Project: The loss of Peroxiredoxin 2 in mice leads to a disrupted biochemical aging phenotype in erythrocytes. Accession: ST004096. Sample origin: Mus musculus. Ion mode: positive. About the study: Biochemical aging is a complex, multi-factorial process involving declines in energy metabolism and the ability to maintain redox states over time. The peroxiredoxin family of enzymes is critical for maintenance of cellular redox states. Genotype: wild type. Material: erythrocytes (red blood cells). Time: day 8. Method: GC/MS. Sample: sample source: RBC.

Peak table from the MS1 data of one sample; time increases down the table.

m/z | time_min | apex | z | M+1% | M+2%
287.1 | 4.47 | 1.2e5 | 1 | 26 | 14
116.1 | 4.47 | 1.0e5 | - | - | -
61.1 | 4.47 | 9.8e4 | - | - | -
286.1 | 4.47 | 9.3e4 | - | - | -
107.1 | 4.47 | 7.8e4 | - | - | -
150.2 | 4.47 | 6.9e4 | - | - | -
81.0 | 4.47 | 6.8e4 | - | - | -
87.1 | 4.47 | 6.7e4 | - | - | -
198.1 | 4.47 | 6.1e4 | - | - | -
102.1 | 4.48 | 2.6e5 | - | - | -
133.1 | 4.48 | 2.1e5 | - | - | -
145.1 | 4.48 | 1.5e5 | - | - | -
57.1 | 4.48 | 1.2e5 | - | - | -
218.3 | 4.48 | 1.1e5 | - | - | -
190.2 | 4.48 | 9.6e4 | - | - | -
63.0 | 4.48 | 7.1e4 | - | - | -
225.2 | 4.48 | 2.5e5 | 1 | 16 | 11
71.0 | 4.48 | 1.4e5 | - | - | -
319.1 | 4.48 | 9.2e4 | 1 | 19 | -
84.2 | 4.48 | 8.9e4 | - | - | -
317.4 | 4.48 | 7.9e4 | - | - | -
226.3 | 4.48 | 7.3e4 | - | - | -
85.1 | 4.48 | 6.2e4 | - | - | -
206.6 | 4.48 | 2.2e5 | - | - | -
318.2 | 4.48 | 1.8e5 | - | - | -
120.2 | 4.48 | 1.2e5 | - | - | -
142.9 | 4.48 | 8.3e4 | - | - | -
205.2 | 4.48 | 8.0e4 | - | - | -
267.2 | 4.50 | 7.2e4 | - | - | -
96.1 | 4.52 | 7.7e4 | - | - | -
145.7 | 4.52 | 6.2e4 | - | - | -
192.2 | 4.52 | 1.6e5 | - | - | -
51.2 | 4.54 | 6.6e4 | - | - | -
149.0 | 4.55 | 9.2e4 | - | - | -
117.1 | 4.55 | 7.6e4 | - | - | -
145.3 | 4.56 | 6.7e4 | - | - | -
96.4 | 4.58 | 6.9e4 | - | - | -
125.7 | 4.59 | 9.9e4 | - | - | -
100.1 | 4.59 | 7.8e4 | - | - | -
206.6 | 4.59 | 1.6e5 | - | - | -
55.1 | 4.59 | 1.0e5 | - | - | -
170.1 | 4.60 | 1.4e5 | - | - | -
126.1 | 4.60 | 1.2e5 | - | - | -
193.1 | 4.60 | 1.2e5 | - | - | -
209.2 | 4.60 | 8.7e4 | - | - | -
93.1 | 4.60 | 6.9e4 | - | - | -
169.2 | 4.60 | 6.6e4 | - | - | -
85.1 | 4.61 | 6.8e4 | - | - | -
146.3 | 4.61 | 1.3e5 | - | - | -
84.2 | 4.61 | 6.4e4 | - | - | -
85.7 | 4.62 | 8.5e4 | - | - | -
96.1 | 4.62 | 1.2e5 | - | - | -
145.3 | 4.62 | 6.2e4 | - | - | -
97.1 | 4.63 | 7.9e4 | - | - | -
149.2 | 4.63 | 8.6e4 | - | - | -
193.1 | 4.63 | 9.4e4 | - | - | -
71.2 | 4.65 | 8.7e4 | - | - | -
163.1 | 4.66 | 1.9e5 | - | - | -
164.0 | 4.66 | 7.8e4 | - | - | -
133.1 | 4.66 | 1.5e5 | - | - | -
278.2 | 4.66 | 1.2e5 | - | - | -
190.1 | 4.66 | 8.9e4 | - | - | -
206.2 | 4.66 | 7.6e4 | - | - | -
280.8 | 4.67 | 9.6e4 | - | - | -
89.0 | 4.67 | 7.0e4 | - | - | -
170.3 | 4.68 | 6.5e4 | - | - | -
148.0 | 4.70 | 1.0e5 | - | - | -
59.1 | 4.70 | 2.8e5 | - | - | -
203.2 | 4.70 | 2.7e5 | 1 | 22 | -
101.0 | 4.70 | 2.4e5 | - | - | -
142.2 | 4.70 | 2.0e5 | - | - | -
102.2 | 4.70 | 1.0e5 | - | - | -
103.1 | 4.70 | 9.9e4 | - | - | -
87.7 | 4.70 | 8.0e4 | - | - | -
159.9 | 4.70 | 6.6e4 | - | - | -
249.2 | 4.71 | 6.9e4 | - | - | -
253.2 | 4.74 | 1.4e5 | - | - | -
154.2 | 4.74 | 9.2e4 | - | - | -
272.2 | 4.74 | 8.5e4 | - | - | -
111.2 | 4.75 | 2.6e5 | - | - | -
209.1 | 4.75 | 1.3e5 | - | - | -
159.2 | 4.75 | 8.4e4 | - | - | -
80.0 | 4.75 | 2.8e5 | - | - | -
193.3 | 4.75 | 2.5e5 | - | - | -
65.1 | 4.75 | 2.2e5 | - | - | -
252.0 | 4.75 | 1.4e5 | - | - | -
95.0 | 4.75 | 1.0e5 | - | - | -
266.1 | 4.75 | 7.7e4 | - | - | -
221.0 | 4.75 | 7.2e4 | - | - | -
173.0 | 4.75 | 7.1e4 | - | - | -
167.2 | 4.75 | 7.1e4 | - | - | -
175.2 | 4.75 | 6.2e4 | - | - | -
268.2 | 4.76 | 2.8e5 | - | - | -
101.1 | 4.76 | 2.8e5 | - | - | -
165.1 | 4.76 | 2.6e5 | - | - | -
180.1 | 4.76 | 2.5e5 | - | - | -
103.1 | 4.76 | 2.5e5 | - | - | -
184.2 | 4.76 | 2.2e5 | - | - | -
181.1 | 4.76 | 2.2e5 | - | - | -
92.0 | 4.76 | 2.0e5 | - | - | -
146.2 | 4.76 | 1.9e5 | - | - | -
160.2 | 4.76 | 1.7e5 | 1 | 20 | -
94.1 | 4.76 | 1.7e5 | - | - | -
222.2 | 4.76 | 1.5e5 | 1 | 21 | -
252.7 | 4.76 | 1.5e5 | - | - | -
167.7 | 4.76 | 1.5e5 | - | - | -
141.2 | 4.76 | 1.4e5 | - | - | -
136.2 | 4.76 | 1.4e5 | - | - | -
166.1 | 4.76 | 1.2e5 | - | - | -
139.1 | 4.76 | 1.1e5 | - | - | -
189.3 | 4.76 | 1.1e5 | - | - | -
174.3 | 4.76 | 1.0e5 | - | - | -
187.1 | 4.76 | 8.5e4 | - | - | -
140.3 | 4.76 | 8.3e4 | - | - | -
282.2 | 4.76 | 8.3e4 | - | - | -
250.1 | 4.76 | 7.6e4 | - | - | -
240.1 | 4.76 | 6.5e4 | - | - | -
133.1 | 4.76 | 2.6e5 | - | - | -
193.1 | 4.76 | 2.3e5 | - | - | -
124.1 | 4.76 | 2.0e5 | - | - | -
123.1 | 4.76 | 1.8e5 | - | - | -
183.2 | 4.76 | 1.7e5 | - | - | -
186.2 | 4.76 | 1.7e5 | - | - | -
191.1 | 4.76 | 1.7e5 | - | - | -
179.2 | 4.76 | 1.3e5 | - | - | -
182.1 | 4.76 | 1.2e5 | - | - | -
93.2 | 4.76 | 1.2e5 | - | - | -
137.2 | 4.76 | 9.0e4 | - | - | -
155.1 | 4.76 | 7.9e4 | - | - | -
205.5 | 4.76 | 6.6e4 | - | - | -
188.5 | 4.76 | 6.4e4 | - | - | -
190.2 | 4.77 | 2.9e5 | - | - | -
218.3 | 4.77 | 7.9e4 | - | - | -
163.0 | 4.78 | 1.5e5 | - | - | -
65.6 | 4.78 | 9.6e4 | - | - | -
206.6 | 4.78 | 1.5e5 | - | - | -
341.1 | 4.78 | 6.1e4 | - | - | -
184.3 | 4.79 | 6.2e4 | - | - | -
96.1 | 4.79 | 2.7e5 | - | - | -
89.2 | 4.81 | 9.4e4 | - | - | -
120.0 | 4.82 | 1.0e5 | - | - | -
133.2 | 4.82 | 8.8e4 | - | - | -
148.5 | 4.82 | 7.6e4 | - | - | -
208.1 | 4.83 | 1.4e5 | - | - | -
267.1 | 4.83 | 9.9e4 | - | - | -
355.3 | 4.83 | 8.5e4 | - | - | -
281.1 | 4.84 | 1.4e5 | - | - | -
86.2 | 4.85 | 2.4e5 | - | - | -
206.2 | 4.85 | 8.3e4 | - | - | -
190.4 | 4.85 | 8.0e4 | - | - | -
68.1 | 4.86 | 1.0e5 | - | - | -
133.0 | 4.86 | 8.7e4 | - | - | -
107.3 | 4.86 | 7.8e4 | - | - | -
83.1 | 4.87 | 2.8e5 | - | - | -
54.1 | 4.87 | 2.7e5 | - | - | -
89.0 | 4.87 | 2.2e5 | - | - | -
61.1 | 4.87 | 2.0e5 | - | - | -
57.1 | 4.87 | 1.9e5 | - | - | -
91.0 | 4.87 | 1.4e5 | - | - | -
79.1 | 4.87 | 1.4e5 | - | - | -
106.8 | 4.87 | 8.8e4 | - | - | -
53.1 | 4.87 | 7.6e4 | - | - | -
154.2 | 4.87 | 6.5e4 | - | - | -
131.1 | 4.88 | 7.0e4 | - | - | -
203.2 | 4.89 | 2.8e5 | 1 | 12 | -
223.0 | 4.89 | 6.3e4 | - | - | -
142.2 | 4.90 | 2.5e5 | - | - | -
101.1 | 4.90 | 1.5e5 | - | - | -
145.5 | 4.90 | 9.0e4 | - | - | -
355.1 | 4.90 | 7.3e4 | - | - | -
103.2 | 4.90 | 6.2e4 | - | - | -
71.1 | 4.90 | 1.7e5 | - | - | -
116.1 | 4.90 | 1.2e5 | - | - | -
210.1 | 4.90 | 1.2e5 | 1 | 21 | -
140.2 | 4.90 | 1.1e5 | - | - | -
126.1 | 4.90 | 8.0e4 | - | - | -
52.2 | 4.90 | 6.8e4 | - | - | -
68.4 | 4.91 | 2.2e5 | - | - | -
166.1 | 4.91 | 1.9e5 | - | - | -
84.2 | 4.91 | 1.8e5 | - | - | -
192.1 | 4.91 | 1.8e5 | - | - | -
193.2 | 4.91 | 1.8e5 | - | - | -
141.2 | 4.91 | 1.7e5 | - | - | -
209.1 | 4.91 | 1.5e5 | - | - | -
54.1 | 4.91 | 1.4e5 | - | - | -
97.0 | 4.91 | 6.8e4 | - | - | -
96.1 | 4.91 | 1.0e5 | - | - | -
83.2 | 4.91 | 1.0e5 | - | - | -
67.9 | 4.91 | 9.4e4 | - | - | -
98.1 | 4.91 | 7.2e4 | - | - | -
125.2 | 4.91 | 6.4e4 | - | - | -
204.2 | 4.92 | 1.5e5 | - | - | -
101.0 | 4.92 | 1.1e5 | - | - | -
145.9 | 4.92 | 9.1e4 | - | - | -
148.1 | 4.93 | 2.5e5 | - | - | -
103.1 | 4.93 | 2.2e5 | - | - | -
176.1 | 4.93 | 1.6e5 | - | - | -
133.1 | 4.93 | 1.1e5 | - | - | -
149.1 | 4.93 | 1.1e5 | - | - | -
206.0 | 4.93 | 7.3e4 | - | - | -
104.3 | 4.93 | 6.3e4 | - | - | -
66.0 | 4.93 | 1.4e5 | - | - | -
225.1 | 4.93 | 7.8e4 | - | - | -
205.1 | 4.93 | 7.6e4 | - | - | -
80.9 | 4.93 | 6.2e4 | - | - | -
282.1 | 4.94 | 6.6e4 | - | - | -
100.1 | 4.94 | 1.3e5 | - | - | -
146.7 | 4.95 | 2.7e5 | - | - | -
132.9 | 4.95 | 1.3e5 | - | - | -
187.8 | 4.96 | 8.6e4 | - | - | -
71.6 | 4.96 | 7.3e4 | - | - | -
119.2 | 4.96 | 6.9e4 | - | - | -
55.1 | 4.96 | 6.7e4 | - | - | -
209.1 | 4.98 | 9.7e4 | - | - | -
66.0 | 4.98 | 1.0e5 | - | - | -
68.4 | 4.99 | 7.5e4 | - | - | -
148.9 | 4.99 | 6.8e4 | - | - | -
267.5 | 5.00 | 6.5e4 | - | - | -
206.6 | 5.01 | 2.2e5 | - | - | -
56.1 | 5.01 | 1.5e5 | - | - | -
124.3 | 5.01 | 7.6e4 | - | - | -
82.1 | 5.01 | 6.9e4 | - | - | -
94.2 | 5.01 | 6.7e4 | - | - | -
96.6 | 5.01 | 6.4e4 | - | - | -
144.0 | 5.02 | 8.2e4 | - | - | -
71.0 | 5.02 | 7.7e4 | - | - | -
283.1 | 5.02 | 6.4e4 | - | - | -
174.2 | 5.02 | 2.9e5 | - | - | -
131.0 | 5.02 | 1.4e5 | - | - | -
146.0 | 5.02 | 1.2e5 | - | - | -
85.7 | 5.02 | 1.1e5 | - | - | -
189.1 | 5.02 | 1.0e5 | - | - | -
116.2 | 5.02 | 7.5e4 | - | - | -
145.1 | 5.02 | 7.2e4 | - | - | -
175.1 | 5.02 | 6.6e4 | - | - | -
133.1 | 5.03 | 8.2e4 | - | - | -
61.2 | 5.03 | 6.7e4 | - | - | -
117.0 | 5.03 | 8.9e4 | - | - | -
146.4 | 5.04 | 1.3e5 | - | - | -
355.1 | 5.04 | 2.4e5 | 1 | 40 | 16
71.3 | 5.05 | 6.2e4 | - | - | -
89.1 | 5.05 | 9.8e4 | - | - | -
131.1 | 5.06 | 8.3e4 | - | - | -
120.0 | 5.06 | 1.1e5 | - | - | -
170.3 | 5.08 | 1.8e5 | - | - | -
96.2 | 5.08 | 1.3e5 | - | - | -
111.3 | 5.08 | 1.1e5 | - | - | -
171.3 | 5.08 | 6.2e4 | - | - | -
97.2 | 5.08 | 1.9e5 | - | - | -
141.3 | 5.08 | 1.5e5 | 1 | 17 | -
125.0 | 5.08 | 8.4e4 | - | - | -
116.1 | 5.09 | 2.1e5 | - | - | -
59.1 | 5.09 | 1.2e5 | - | - | -
186.4 | 5.09 | 8.3e4 | - | - | -
71.2 | 5.09 | 8.0e4 | - | - | -
99.3 | 5.09 | 7.9e4 | - | - | -
85.1 | 5.10 | 1.1e5 | - | - | -
133.1 | 5.10 | 1.1e5 | - | - | -
58.1 | 5.11 | 2.0e5 | - | - | -
130.2 | 5.11 | 8.2e4 | - | - | -
56.1 | 5.11 | 1.6e5 | - | - | -
84.2 | 5.11 | 8.4e4 | - | - | -
216.1 | 5.11 | 8.2e4 | - | - | -
206.0 | 5.12 | 7.3e4 | - | - | -
131.1 | 5.12 | 6.9e4 | - | - | -
66.1 | 5.13 | 6.1e4 | - | - | -
355.2 | 5.13 | 1.5e5 | 1 | 24 | -
267.0 | 5.13 | 1.4e5 | - | - | -
204.3 | 5.13 | 6.8e4 | - | - | -
192.2 | 5.14 | 2.4e5 | - | - | -
146.2 | 5.14 | 1.7e5 | - | - | -
193.2 | 5.14 | 1.6e5 | - | - | -
148.1 | 5.14 | 1.4e5 | - | - | -
267.4 | 5.14 | 7.4e4 | - | - | -
68.6 | 5.16 | 8.8e4 | - | - | -
96.0 | 5.17 | 6.2e4 | - | - | -
195.0 | 5.17 | 2.3e5 | - | - | -
149.1 | 5.17 | 1.0e5 | - | - | -
145.9 | 5.17 | 8.1e4 | - | - | -
193.2 | 5.17 | 6.7e4 | - | - | -
54.0 | 5.17 | 6.3e4 | - | - | -
69.0 | 5.18 | 2.7e5 | - | - | -
210.2 | 5.18 | 2.5e5 | 1 | 22 | -
195.3 | 5.18 | 2.3e5 | - | - | -
70.1 | 5.18 | 2.0e5 | - | - | -
55.3 | 5.18 | 1.0e5 | - | - | -
57.1 | 5.18 | 1.0e5 | - | - | -
141.2 | 5.18 | 8.3e4 | - | - | -
117.1 | 5.18 | 7.8e4 | - | - | -
66.0 | 5.18 | 7.7e4 | - | - | -
140.2 | 5.18 | 6.6e4 | - | - | -
209.2 | 5.18 | 2.9e5 | - | - | -
58.2 | 5.18 | 1.4e5 | - | - | -
206.1 | 5.19 | 6.6e4 | - | - | -
267.2 | 5.19 | 6.5e4 | - | - | -
51.1 | 5.19 | 6.3e4 | - | - | -
115.2 | 5.21 | 8.9e4 | - | - | -
193.2 | 5.22 | 9.6e4 | - | - | -
100.0 | 5.23 | 1.4e5 | - | - | -
192.2 | 5.23 | 2.9e5 | - | - | -
242.2 | 5.23 | 1.1e5 | - | - | -
69.9 | 5.23 | 6.9e4 | - | - | -
206.3 | 5.23 | 6.8e4 | - | - | -
205.5 | 5.24 | 6.7e4 | - | - | -
145.7 | 5.25 | 6.7e4 | - | - | -
98.0 | 5.25 | 9.1e4 | - | - | -
119.3 | 5.25 | 6.1e4 | - | - | -
66.0 | 5.26 | 1.3e5 | - | - | -
117.1 | 5.26 | 7.4e4 | - | - | -
96.2 | 5.28 | 8.2e4 | - | - | -
179.1 | 5.29 | 6.6e4 | - | - | -
133.0 | 5.29 | 1.3e5 | - | - | -
131.1 | 5.29 | 6.2e4 | - | - | -
221.2 | 5.30 | 9.1e4 | - | - | -
84.1 | 5.30 | 2.9e5 | - | - | -
196.2 | 5.30 | 2.0e5 | 1 | 17 | -
68.1 | 5.30 | 7.4e4 | - | - | -
144.1 | 5.30 | 6.9e4 | - | - | -
83.2 | 5.30 | 7.1e4 | - | - | -
86.2 | 5.31 | 9.2e4 | - | - | -
100.1 | 5.31 | 1.8e5 | - | - | -
281.1 | 5.32 | 3.0e5 | 1 | 33 | 29
58.2 | 5.32 | 8.4e4 | - | - | -
198.2 | 5.32 | 7.0e4 | - | - | -
369.1 | 5.32 | 6.1e4 | - | - | -
90.0 | 5.32 | 1.7e5 | - | - | -
206.6 | 5.32 | 1.7e5 | - | - | -
188.2 | 5.32 | 1.3e5 | - | - | -
145.1 | 5.32 | 8.3e4 | - | - | -
104.3 | 5.32 | 8.2e4 | - | - | -
115.2 | 5.32 | 7.4e4 | - | - | -
87.1 | 5.32 | 6.4e4 | - | - | -
79.1 | 5.33 | 1.1e5 | - | - | -
118.9 | 5.33 | 1.1e5 | - | - | -
71.8 | 5.33 | 9.1e4 | - | - | -
216.2 | 5.33 | 8.3e4 | - | - | -
117.0 | 5.33 | 8.0e4 | - | - | -
105.1 | 5.33 | 2.7e5 | - | - | -
78.1 | 5.33 | 2.7e5 | - | - | -
70.1 | 5.33 | 1.6e5 | - | - | -
146.3 | 5.33 | 1.5e5 | - | - | -
56.1 | 5.33 | 1.4e5 | - | - | -
103.1 | 5.33 | 1.2e5 | - | - | -
57.1 | 5.33 | 1.1e5 | - | - | -
63.1 | 5.33 | 1.1e5 | - | - | -
59.1 | 5.33 | 1.1e5 | - | - | -
89.2 | 5.33 | 1.0e5 | - | - | -
119.2 | 5.33 | 9.5e4 | - | - | -
52.1 | 5.33 | 9.2e4 | - | - | -
83.2 | 5.33 | 6.2e4 | - | - | -
51.2 | 5.33 | 1.1e5 | - | - | -
55.1 | 5.33 | 9.6e4 | - | - | -
199.2 | 5.33 | 7.9e4 | - | - | -
188.6 | 5.35 | 7.0e4 | - | - | -
144.2 | 5.38 | 1.7e5 | - | - | -
202.3 | 5.38 | 9.2e4 | - | - | -
56.9 | 5.38 | 6.3e4 | - | - | -
201.3 | 5.38 | 6.1e4 | - | - | -
188.1 | 5.38 | 2.7e5 | - | - | -
241.2 | 5.40 | 2.2e5 | 1 | 18 | -
119.4 | 5.40 | 6.7e4 | - | - | -
158.7 | 5.42 | 6.8e4 | - | - | -
50.4 | 5.42 | 6.3e4 | - | - | -
148.1 | 5.42 | 1.5e5 | - | - | -
76.1 | 5.42 | 1.5e5 | - | - | -
131.1 | 5.42 | 1.4e5 | - | - | -
145.2 | 5.42 | 1.4e5 | - | - | -
159.2 | 5.42 | 1.3e5 | - | - | -
191.8 | 5.42 | 1.1e5 | - | - | -
174.1 | 5.42 | 9.5e4 | 1 | 22 | -
130.6 | 5.42 | 9.1e4 | - | - | -
102.1 | 5.42 | 8.7e4 | - | - | -
247.3 | 5.42 | 8.2e4 | - | - | -
245.1 | 5.42 | 6.7e4 | - | - | -
100.0 | 5.43 | 2.7e5 | - | - | -
191.1 | 5.43 | 2.5e5 | - | - | -
208.1 | 5.43 | 2.5e5 | - | - | -
226.1 | 5.43 | 2.3e5 | - | - | -
205.2 | 5.43 | 2.2e5 | - | - | -
224.2 | 5.43 | 2.0e5 | - | - | -
116.1 | 5.43 | 2.0e5 | - | - | -
59.1 | 5.43 | 1.9e5 | 1 | 11 | -
133.2 | 5.43 | 1.9e5 | - | - | -
192.2 | 5.43 | 1.8e5 | - | - | -
209.1 | 5.43 | 1.8e5 | 1 | 22 | 27
149.3 | 5.43 | 1.6e5 | - | - | -
189.1 | 5.43 | 1.5e5 | - | - | -
130.0 | 5.43 | 1.5e5 | - | - | -
340.1 | 5.43 | 1.4e5 | - | - | -
155.0 | 5.43 | 1.4e5 | - | - | -
145.8 | 5.43 | 1.4e5 | - | - | -
193.2 | 5.43 | 1.3e5 | - | - | -
144.2 | 5.43 | 1.2e5 | - | - | -
204.4 | 5.43 | 1.1e5 | - | - | -
227.1 | 5.43 | 1.1e5 | - | - | -
167.9 | 5.43 | 1.1e5 | - | - | -
261.2 | 5.43 | 9.6e4 | - | - | -
177.0 | 5.43 | 8.8e4 | - | - | -
115.2 | 5.43 | 7.9e4 | - | - | -
168.4 | 5.43 | 7.2e4 | - | - | -
